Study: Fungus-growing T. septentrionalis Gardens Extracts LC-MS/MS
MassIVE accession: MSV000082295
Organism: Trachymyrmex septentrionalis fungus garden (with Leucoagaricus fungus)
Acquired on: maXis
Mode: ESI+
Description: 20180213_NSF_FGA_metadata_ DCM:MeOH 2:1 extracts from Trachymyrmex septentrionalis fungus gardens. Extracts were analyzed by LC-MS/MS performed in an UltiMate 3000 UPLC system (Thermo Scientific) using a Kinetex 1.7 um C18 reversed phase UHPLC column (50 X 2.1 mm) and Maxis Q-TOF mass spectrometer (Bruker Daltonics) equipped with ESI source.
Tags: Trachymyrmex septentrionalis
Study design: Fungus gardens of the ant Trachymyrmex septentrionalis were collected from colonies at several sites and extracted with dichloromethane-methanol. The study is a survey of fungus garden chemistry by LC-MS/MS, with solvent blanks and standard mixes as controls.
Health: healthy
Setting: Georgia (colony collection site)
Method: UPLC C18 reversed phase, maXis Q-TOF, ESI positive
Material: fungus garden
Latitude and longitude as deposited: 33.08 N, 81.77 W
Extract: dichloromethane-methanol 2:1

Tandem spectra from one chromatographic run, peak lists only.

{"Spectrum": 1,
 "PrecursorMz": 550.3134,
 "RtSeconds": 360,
 "mz": [95.076, 116.070, 117.075, 134.073, 149.129, 161.129, 164.015, 230.996, 337.277, 338.280, 378.297],
 "intensity": [3.1, 100.0, 9.2, 3.2, 3.8, 3.1, 3.2, 3.2, 66.2, 15.9, 17.9]}

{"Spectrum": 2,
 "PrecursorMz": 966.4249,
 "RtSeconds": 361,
 "mz": [104.105, 220.075, 256.124, 257.019, 344.240, 404.261, 405.259, 473.553, 518.326, 578.790, 670.218, 745.432, 786.380, 846.427, 849.372, 906.399, 907.416, 966.426],
 "intensity": [20.0, 12.3, 10.6, 11.2, 13.5, 14.3, 12.3, 13.1, 18.5, 9.5, 10.3, 10.9, 8.9, 9.4, 12.6, 23.6, 10.4, 100.0]}

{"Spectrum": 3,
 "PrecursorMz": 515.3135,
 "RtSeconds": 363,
 "mz": [104.105, 105.093, 146.982, 184.063, 187.159, 237.116, 266.154, 313.265, 324.119, 380.836, 420.276, 437.291, 441.225, 456.301, 459.248, 460.301, 471.057, 515.310],
 "intensity": [39.5, 7.4, 11.6, 6.7, 6.4, 5.9, 6.8, 11.0, 7.3, 6.4, 7.1, 8.9, 6.0, 9.6, 100.0, 6.0, 6.3, 11.4]}

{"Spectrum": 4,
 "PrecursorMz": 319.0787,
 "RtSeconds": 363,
 "mz": [105.068, 117.070, 127.053, 128.066, 134.034, 141.071, 145.066, 145.102, 147.883, 155.060, 156.063, 173.023, 175.024, 187.058, 201.058, 202.112, 240.136, 252.954],
 "intensity": [3.5, 5.9, 22.6, 5.1, 4.2, 3.9, 15.9, 4.4, 3.4, 100.0, 13.9, 4.8, 5.5, 3.4, 4.9, 3.7, 4.1, 3.9]}

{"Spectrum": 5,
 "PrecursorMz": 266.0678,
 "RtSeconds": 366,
 "mz": [150.897, 166.983, 167.992, 168.993, 182.004, 206.006, 228.972, 233.196, 266.067],
 "intensity": [6.5, 24.5, 100.0, 12.5, 7.3, 3.9, 7.5, 7.3, 22.5]}

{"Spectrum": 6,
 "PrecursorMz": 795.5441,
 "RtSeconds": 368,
 "mz": [201.147, 213.165, 244.128, 270.141, 295.165, 327.114, 413.683, 431.172, 441.097, 456.128, 521.049, 602.055, 674.881, 713.098, 738.813, 757.073, 769.279, 795.550],
 "intensity": [8.9, 8.9, 6.3, 6.5, 6.8, 7.7, 7.3, 6.1, 8.4, 7.6, 8.2, 8.1, 6.0, 7.9, 6.1, 6.6, 7.2, 100.0]}

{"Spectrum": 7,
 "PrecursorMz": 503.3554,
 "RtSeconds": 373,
 "mz": [105.067, 121.065, 162.990, 177.090, 188.915, 195.009, 207.091, 226.147, 228.978, 283.142, 340.142, 342.950, 375.201, 383.022, 427.154, 437.303, 439.302, 503.357],
 "intensity": [10.9, 9.0, 7.4, 7.1, 5.5, 6.7, 7.4, 7.5, 6.3, 4.9, 5.0, 5.0, 5.2, 4.8, 5.8, 5.7, 6.3, 100.0]}

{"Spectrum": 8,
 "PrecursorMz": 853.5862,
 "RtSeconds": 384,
 "mz": [147.069, 307.209, 317.225, 397.035, 461.109, 469.339, 497.278, 499.286, 565.351, 566.158, 672.362, 751.071, 784.046, 797.118, 820.511, 849.427, 850.100, 853.584],
 "intensity": [5.3, 6.9, 4.6, 5.3, 7.3, 5.3, 4.4, 4.7, 5.7, 4.8, 5.3, 5.2, 4.6, 4.8, 5.0, 5.3, 5.6, 100.0]}

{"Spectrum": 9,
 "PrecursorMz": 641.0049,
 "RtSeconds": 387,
 "mz": [102.068, 123.042, 221.136, 239.161, 253.008, 271.145, 347.163, 355.142, 357.297, 365.141, 513.237, 519.674, 538.454, 575.944, 602.016, 639.379, 639.400, 641.011],
 "intensity": [46.7, 38.9, 60.7, 39.7, 38.9, 34.1, 31.4, 45.0, 43.2, 37.5, 34.9, 32.7, 52.0, 34.9, 100.0, 57.2, 65.9, 36.3]}

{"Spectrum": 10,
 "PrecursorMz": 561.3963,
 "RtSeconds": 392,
 "mz": [111.085, 199.141, 259.078, 268.117, 295.079, 351.205, 365.187, 381.159, 404.177, 418.698, 448.195, 453.299, 459.340, 476.249, 492.282, 494.004, 503.296, 561.397],
 "intensity": [11.5, 8.3, 11.9, 10.5, 8.6, 6.2, 5.9, 7.4, 8.9, 6.8, 9.1, 8.6, 7.9, 10.6, 9.3, 6.8, 6.0, 100.0]}

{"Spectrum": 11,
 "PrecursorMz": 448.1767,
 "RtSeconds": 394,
 "mz": [119.083, 127.033, 136.927, 141.091, 158.031, 180.017, 228.970, 253.080, 325.140, 331.167, 338.876, 350.134, 404.149, 404.194, 405.359, 430.868, 446.339, 448.171],
 "intensity": [12.2, 12.0, 10.5, 11.4, 10.0, 10.7, 9.8, 9.4, 9.5, 9.8, 14.7, 17.0, 9.8, 100.0, 14.1, 9.4, 13.7, 20.8]}

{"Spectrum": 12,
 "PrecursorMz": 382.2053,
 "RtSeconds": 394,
 "mz": [109.109, 155.021, 157.015, 157.065, 159.099, 182.118, 186.927, 191.143, 198.064, 210.061, 219.165, 283.067, 321.200, 335.190, 343.231, 354.206, 355.952, 380.339],
 "intensity": [12.9, 25.5, 10.7, 14.5, 11.4, 9.9, 12.1, 100.0, 10.3, 8.0, 10.5, 7.2, 10.5, 17.1, 12.3, 9.4, 6.8, 10.7]}

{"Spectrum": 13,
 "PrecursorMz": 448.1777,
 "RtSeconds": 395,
 "mz": [106.067, 133.063, 137.058, 168.995, 173.103, 206.070, 211.149, 229.078, 284.079, 317.228, 331.161, 357.713, 358.290, 389.267, 391.266, 404.188, 405.191, 448.175],
 "intensity": [19.3, 9.6, 13.4, 13.4, 12.0, 13.4, 10.5, 8.5, 6.9, 7.4, 6.9, 8.1, 12.2, 11.0, 6.9, 50.1, 15.4, 100.0]}

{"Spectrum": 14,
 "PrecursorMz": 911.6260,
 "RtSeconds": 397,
 "mz": [115.122, 195.116, 264.967, 273.164, 283.009, 294.960, 335.769, 402.137, 413.193, 429.287, 448.180, 469.335, 483.232, 534.714, 567.366, 600.508, 636.404, 911.624],
 "intensity": [6.0, 5.5, 3.3, 5.2, 4.1, 4.0, 3.7, 3.3, 3.5, 2.9, 4.6, 4.4, 3.3, 3.6, 3.2, 3.4, 3.2, 100.0]}

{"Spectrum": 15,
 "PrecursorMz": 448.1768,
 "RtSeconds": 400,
 "mz": [125.125, 165.147, 166.081, 173.131, 185.137, 187.145, 189.165, 208.125, 236.101, 245.190, 254.159, 257.154, 306.177, 313.156, 332.231, 404.186, 405.195, 448.176],
 "intensity": [5.3, 5.1, 5.1, 21.9, 11.8, 5.3, 7.4, 4.5, 5.7, 5.5, 5.9, 4.8, 6.3, 5.5, 4.7, 61.1, 4.7, 100.0]}

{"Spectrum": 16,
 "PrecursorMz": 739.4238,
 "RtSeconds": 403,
 "mz": [117.070, 131.041, 183.123, 283.266, 284.156, 293.100, 389.208, 405.180, 412.211, 448.191, 467.021, 586.324, 599.505, 600.508, 605.305, 623.420, 724.955, 739.421],
 "intensity": [2.8, 4.1, 4.5, 6.1, 3.0, 3.2, 3.2, 4.2, 3.1, 3.0, 5.2, 2.9, 14.1, 6.8, 3.4, 3.1, 3.1, 100.0]}

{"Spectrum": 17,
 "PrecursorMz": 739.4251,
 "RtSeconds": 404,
 "mz": [109.096, 123.115, 137.127, 147.114, 156.100, 176.143, 177.111, 282.046, 283.254, 319.225, 377.129, 407.904, 425.178, 477.114, 599.505, 622.032, 657.363, 739.427],
 "intensity": [7.1, 6.9, 7.5, 7.4, 6.9, 8.3, 12.5, 6.2, 8.8, 8.2, 6.5, 7.2, 8.6, 7.3, 23.4, 8.5, 6.7, 100.0]}

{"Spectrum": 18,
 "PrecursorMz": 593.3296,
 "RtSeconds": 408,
 "mz": [140.067, 153.045, 162.130, 170.927, 173.130, 203.076, 210.043, 223.105, 225.068, 242.119, 283.259, 309.180, 328.130, 331.171, 355.210, 413.271, 493.186, 593.334],
 "intensity": [3.3, 3.6, 3.7, 3.9, 6.4, 3.9, 4.0, 7.9, 5.3, 4.1, 6.3, 4.3, 3.7, 3.9, 4.4, 3.6, 3.4, 100.0]}

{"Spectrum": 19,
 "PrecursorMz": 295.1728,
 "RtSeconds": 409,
 "mz": [98.977, 106.075, 133.064, 134.087, 135.080, 149.064, 149.133, 151.078, 157.066, 165.036, 179.051, 248.169, 255.074, 267.097, 275.216, 281.100, 282.108, 282.162],
 "intensity": [18.8, 16.3, 100.0, 20.0, 19.0, 17.1, 18.5, 21.5, 11.3, 53.3, 8.8, 12.3, 16.0, 13.7, 9.6, 9.6, 39.8, 16.5]}

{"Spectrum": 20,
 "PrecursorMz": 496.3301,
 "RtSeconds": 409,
 "mz": [115.074, 131.087, 197.117, 199.031, 213.161, 235.136, 248.128, 276.155, 310.701, 314.167, 325.210, 359.182, 371.218, 378.224, 411.187, 447.286, 493.323, 494.322],
 "intensity": [65.7, 70.8, 74.4, 46.7, 43.1, 43.8, 61.3, 100.0, 64.2, 65.0, 47.4, 48.9, 65.7, 59.9, 51.1, 43.8, 71.5, 81.0]}

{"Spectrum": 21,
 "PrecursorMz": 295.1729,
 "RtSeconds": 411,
 "mz": [103.043, 105.069, 106.078, 133.065, 134.071, 135.008, 135.079, 137.097, 145.015, 165.036, 182.124, 188.993, 191.182, 211.104, 217.139, 218.158, 268.934, 293.130],
 "intensity": [15.9, 49.0, 27.7, 100.0, 14.9, 19.1, 16.8, 13.6, 15.9, 33.1, 15.9, 15.9, 13.6, 13.4, 18.4, 19.3, 14.3, 13.2]}

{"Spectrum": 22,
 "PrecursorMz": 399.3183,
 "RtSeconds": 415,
 "mz": [115.958, 117.962, 133.100, 177.981, 219.030, 227.001, 239.035, 312.134, 313.141, 313.927, 319.197, 341.181, 342.169, 355.146, 357.121, 357.147, 359.189, 375.165],
 "intensity": [19.8, 18.2, 20.2, 23.3, 21.8, 23.1, 16.0, 18.2, 30.0, 23.6, 28.4, 100.0, 16.0, 20.2, 21.8, 32.2, 30.9, 47.6]}

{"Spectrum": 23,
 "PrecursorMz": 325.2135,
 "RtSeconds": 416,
 "mz": [135.110, 167.991, 182.152, 186.222, 198.183, 202.791, 265.256, 299.131, 325.209],
 "intensity": [42.2, 16.9, 51.2, 100.0, 32.5, 42.2, 36.1, 47.6, 78.9]}

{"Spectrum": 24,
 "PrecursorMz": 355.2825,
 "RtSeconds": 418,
 "mz": [114.876, 121.101, 134.075, 134.104, 137.062, 164.105, 189.106, 190.144, 217.122, 237.153, 243.085, 263.146, 263.239, 272.152, 275.070, 279.074, 307.119, 355.283],
 "intensity": [9.1, 9.8, 11.9, 10.4, 8.9, 10.1, 14.8, 12.1, 8.6, 9.1, 11.3, 13.1, 10.1, 9.7, 11.3, 10.7, 8.7, 100.0]}

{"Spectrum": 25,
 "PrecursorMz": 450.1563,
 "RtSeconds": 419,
 "mz": [107.048, 121.103, 130.085, 135.080, 136.095, 136.926, 167.998, 175.080, 205.064, 240.167, 241.125, 250.151, 257.232, 262.011, 316.083, 317.096, 394.090, 450.155],
 "intensity": [12.6, 5.0, 4.0, 100.0, 4.7, 4.1, 5.4, 5.1, 4.9, 3.6, 4.1, 4.7, 4.2, 5.1, 21.0, 3.5, 5.1, 9.1]}

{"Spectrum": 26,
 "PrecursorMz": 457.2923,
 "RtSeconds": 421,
 "mz": [97.031, 125.126, 141.056, 142.054, 173.110, 183.008, 189.140, 200.095, 201.094, 208.141, 227.148, 353.171, 369.170, 410.338, 421.297, 428.330, 428.367, 457.292],
 "intensity": [14.0, 16.2, 13.5, 16.0, 12.3, 11.4, 14.1, 16.9, 18.0, 15.0, 13.4, 11.3, 12.2, 12.6, 13.6, 15.3, 20.0, 100.0]}

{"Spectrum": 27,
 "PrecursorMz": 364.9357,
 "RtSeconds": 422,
 "mz": [98.984, 110.015, 139.973, 144.888, 164.208, 166.062, 166.985, 167.992, 171.004, 197.948, 198.957, 260.171, 305.254, 325.178, 325.209, 351.234, 362.273, 364.937],
 "intensity": [8.5, 8.4, 9.3, 6.8, 8.3, 8.3, 100.0, 8.1, 8.2, 51.9, 44.0, 7.9, 6.7, 10.0, 42.2, 8.6, 8.0, 10.7]}

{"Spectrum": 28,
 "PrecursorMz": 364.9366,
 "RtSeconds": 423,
 "mz": [109.099, 123.016, 134.098, 138.097, 153.975, 166.986, 167.999, 197.949, 198.955, 199.947, 209.026, 226.118, 229.130, 251.146, 294.141, 325.215, 342.183, 363.135],
 "intensity": [20.4, 17.7, 15.1, 17.7, 21.8, 100.0, 12.4, 43.2, 15.5, 20.2, 13.0, 14.3, 13.6, 14.1, 18.1, 39.7, 14.1, 16.9]}

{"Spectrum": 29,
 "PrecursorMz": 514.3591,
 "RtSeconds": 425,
 "mz": [115.083, 157.122, 161.071, 169.068, 175.131, 255.153, 255.199, 331.208, 371.226, 389.251, 390.242, 429.307, 445.280, 447.290, 457.300, 503.315, 505.328, 511.317],
 "intensity": [16.6, 21.5, 13.5, 14.3, 38.9, 13.3, 17.1, 32.5, 23.2, 100.0, 22.0, 18.7, 23.2, 65.2, 14.8, 14.9, 26.8, 16.9]}

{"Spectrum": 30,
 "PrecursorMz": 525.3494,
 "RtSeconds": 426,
 "mz": [161.139, 180.098, 225.179, 233.176, 277.058, 303.136, 314.214, 331.197, 364.193, 389.259, 429.271, 430.259, 482.327, 485.344, 494.313, 503.332, 522.325, 525.348],
 "intensity": [3.8, 4.2, 4.1, 4.0, 4.8, 5.4, 3.7, 4.2, 5.7, 11.0, 3.7, 3.9, 4.1, 5.8, 5.5, 3.7, 4.4, 100.0]}
